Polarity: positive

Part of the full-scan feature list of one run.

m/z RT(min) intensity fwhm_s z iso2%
182.988 7.94 1.5e1 5 - -
283.246 7.96 3.1e1 7 - -
532.308 7.97 1.9e1 6 - -
143.963 7.97 1.2e1 7 - -
117.965 7.98 6.1e0 3 - -
607.310 7.99 2.3e1 5 - -
273.225 8.00 1.7e1 4 - -
258.248 8.00 9.1e0 4 - -
112.520 8.01 9.1e0 3 - -
169.981 8.02 1.6e1 8 - -
231.048 8.02 8.1e0 4 - -
531.299 8.03 3.6e1 5 - -
142.990 8.03 5.1e0 3 - -
111.523 8.04 1.8e1 6 - -
283.252 8.05 1.9e1 4 - -
249.063 8.05 9.1e0 3 - -
114.972 8.06 1.2e1 4 - -
621.230 8.06 8.1e0 5 - -
102.092 8.07 1.4e1 2 - -
184.980 8.08 1.5e1 5 - -
149.033 8.08 1.3e1 3 - -
115.969 8.08 2.3e1 9 - -
126.956 8.08 6.3e0 4 - -
258.893 8.09 1.8e1 5 - -
102.021 8.10 6.1e0 5 - -
131.975 8.10 5.1e0 6 - -
112.518 8.12 8.0e0 5 - -
199.998 8.12 6.1e0 4 - -
116.971 8.13 5.1e0 3 - -
111.986 8.13 2.8e1 26 - -
145.934 8.14 1.6e1 7 - -
102.093 8.15 7.1e0 7 - -
154.997 8.16 2.1e1 8 - -
117.963 8.16 1.4e1 5 - -
301.261 8.18 1.8e1 3 - -
159.969 8.19 1.6e1 6 - -
112.517 8.21 9.1e0 3 - -
158.004 8.23 1.8e1 7 - -
114.973 8.24 1.0e1 9 - -
171.993 8.24 1.3e1 5 - -
101.508 8.24 5.1e0 6 - -
110.017 8.27 2.5e1 6 - -
111.987 8.27 2.3e1 3 - -
112.523 8.27 8.1e0 5 - -
109.519 8.27 5.1e0 5 - -
111.520 8.29 1.7e1 7 - -
250.178 8.29 5.1e0 5 - -
149.954 8.30 6.1e0 5 - -
199.988 8.30 6.1e0 3 - -
145.930 8.30 1.1e1 5 - -
201.004 8.30 7.1e0 6 - -
102.033 8.30 6.1e0 5 - -
171.998 8.32 1.5e1 5 - -
130.006 8.32 1.1e1 4 - -
165.991 8.32 8.1e0 6 - -
109.104 8.32 6.1e0 4 - -
139.988 8.33 1.8e1 5 - -
112.964 8.33 1.7e1 5 - -
241.888 8.34 1.9e1 5 - -
143.964 8.34 1.5e1 4 - -
130.003 8.35 5.5e0 4 - -
228.196 8.36 2.1e1 3 - -
547.293 8.37 1.4e1 5 - -
159.968 8.40 1.8e1 5 - -
111.980 8.41 1.9e1 3 - -
115.968 8.42 2.1e1 15 - -
182.986 8.45 2.4e1 4 - -
143.965 8.45 1.4e1 5 - -
112.519 8.45 1.1e1 6 - -
130.013 8.45 8.1e0 4 - -
113.016 8.46 7.1e0 4 - -
153.985 8.46 6.5e0 5 - -
102.016 8.46 7.1e0 2 - -
102.094 8.47 7.1e0 6 - -
299.246 8.47 7.1e0 4 - -
101.072 8.47 7.1e0 2 - -
199.987 8.47 7.1e0 3 - -
139.990 8.48 1.7e1 3 - -
130.003 8.51 7.6e0 5 - -
101.512 8.52 5.1e0 7 - -
111.984 8.54 1.9e1 5 - -
111.520 8.54 1.9e1 3 - -
100.013 8.54 1.0e1 7 - -
184.984 8.56 1.9e1 14 - -
149.956 8.56 9.1e0 12 - -
140.991 8.57 8.1e0 6 - -
163.995 8.57 5.1e0 4 - -
258.893 8.58 1.3e1 4 - -
117.959 8.58 1.0e1 5 - -
126.958 8.58 9.1e0 8 - -
144.981 8.58 7.1e0 4 - -
115.966 8.59 1.8e1 4 - -
115.970 8.60 1.9e1 4 - -
236.946 8.63 1.0e1 4 - -
110.019 8.63 3.1e1 18 - -
100.510 8.63 1.9e1 18 - -
112.520 8.63 8.1e0 5 - -
114.973 8.65 1.8e1 10 - -
101.067 8.65 5.1e0 3 - -
125.980 8.66 6.1e0 4 - -
169.982 8.67 2.0e1 15 - -
130.011 8.67 1.0e1 3 - -
102.092 8.68 9.1e0 3 - -
114.019 8.68 6.1e0 4 - -
102.016 8.68 6.1e0 4 - -
241.890 8.71 2.0e1 4 - -
158.006 8.71 1.5e1 15 - -
185.998 8.71 6.1e0 4 - -
258.896 8.72 1.5e1 5 - -
111.520 8.72 1.5e1 11 - -
111.983 8.74 2.4e1 8 - -
115.968 8.74 2.1e1 10 - -
125.973 8.75 5.1e0 5 - -
139.990 8.77 2.3e1 7 - -
159.961 8.77 1.2e1 4 - -
147.974 8.77 6.1e0 8 - -
112.517 8.79 1.0e1 9 - -
171.153 8.79 5.1e0 3 - -
176.982 8.80 7.1e0 5 - -
111.981 8.82 2.5e1 3 - -
154.996 8.82 1.8e1 3 - -
102.013 8.82 8.1e0 4 - -
182.996 8.83 1.0e1 5 - -
156.969 8.83 9.1e0 5 - -
100.011 8.83 6.1e0 4 - -
102.030 8.84 8.1e0 5 - -
102.091 8.84 5.4e0 5 - -
101.505 8.85 6.1e0 3 - -
303.890 8.87 1.3e1 4 - -
127.968 8.87 5.1e0 7 - -
186.959 8.91 4.7e1 4 - -
243.882 8.91 9.1e0 3 - -
111.984 8.92 2.5e1 9 - -
169.979 8.92 1.8e1 4 - -
230.248 8.92 5.1e0 6 - -
100.015 8.94 6.1e0 3 - -
101.075 8.94 5.1e0 5 - -
303.894 8.95 1.3e1 5 - -
110.524 8.96 6.1e0 5 - -
126.952 8.96 5.1e0 4 - -
159.962 8.98 9.1e0 3 - -
116.975 8.98 6.1e0 5 - -
267.124 8.99 4.2e1 9 - -
102.086 8.99 7.5e0 6 - -
796.359 8.99 5.1e0 5 - -
149.035 8.99 5.1e0 3 - -
176.968 8.99 5.1e0 5 - -
155.982 8.99 5.1e0 4 - -
111.522 9.00 1.9e1 15 - -
222.059 9.00 9.1e0 4 - -
146.984 9.00 5.1e0 4 - -
113.015 9.01 1.2e1 12 - -
147.969 9.01 5.1e0 5 - -
486.105 9.01 4.3e1 12 - -
488.279 9.01 2.2e1 9 - -
159.971 9.01 1.8e1 4 - -
487.099 9.02 1.9e1 8 - -
169.984 9.02 1.7e1 6 - -
110.022 9.03 2.7e1 13 - -
405.224 9.04 1.8e1 5 - -
420.221 9.04 8.5e0 6 - -
193.003 9.04 6.1e0 5 - -
112.959 9.05 1.2e1 6 - -
289.290 9.05 6.2e0 3 - -
153.998 9.05 6.1e0 5 - -
102.509 9.05 6.1e0 3 - -
182.986 9.06 2.0e1 4 - -
258.894 9.06 1.1e1 4 - -
149.950 9.06 8.7e0 7 - -
221.051 9.06 8.1e0 4 - -
155.987 9.06 7.1e0 4 - -
468.239 9.06 7.1e0 7 - -
139.985 9.07 2.2e1 8 - -
111.523 9.07 1.9e1 4 - -
199.997 9.07 5.1e0 5 - -
112.524 9.08 8.1e0 4 - -
281.107 9.09 2.1e1 8 - -
127.043 9.10 5.1e0 4 - -
145.929 9.11 1.7e1 7 - -
419.230 9.12 2.8e1 13 - -
141.959 9.12 4.7e1 4 - -
131.972 9.12 5.1e0 6 - -
184.984 9.13 1.4e1 10 - -
116.976 9.13 7.1e0 3 - -
143.960 9.14 1.7e1 7 - -
157.997 9.14 1.0e1 3 - -
169.980 9.15 1.4e1 6 - -
277.190 9.15 9.1e0 5 - -
434.252 9.15 8.1e0 5 - -
791.384 9.15 7.1e0 7 - -
171.993 9.16 2.0e1 4 - -
466.225 9.17 3.9e1 6 - -
389.190 9.17 2.2e1 4 - -
115.965 9.18 1.9e1 4 - -
487.104 9.18 1.6e1 4 - -
475.255 9.18 1.5e1 8 - -
112.967 9.18 1.2e1 5 - -
178.997 9.18 5.1e0 6 - -
111.986 9.18 2.5e1 14 - -
171.998 9.18 1.6e1 5 - -
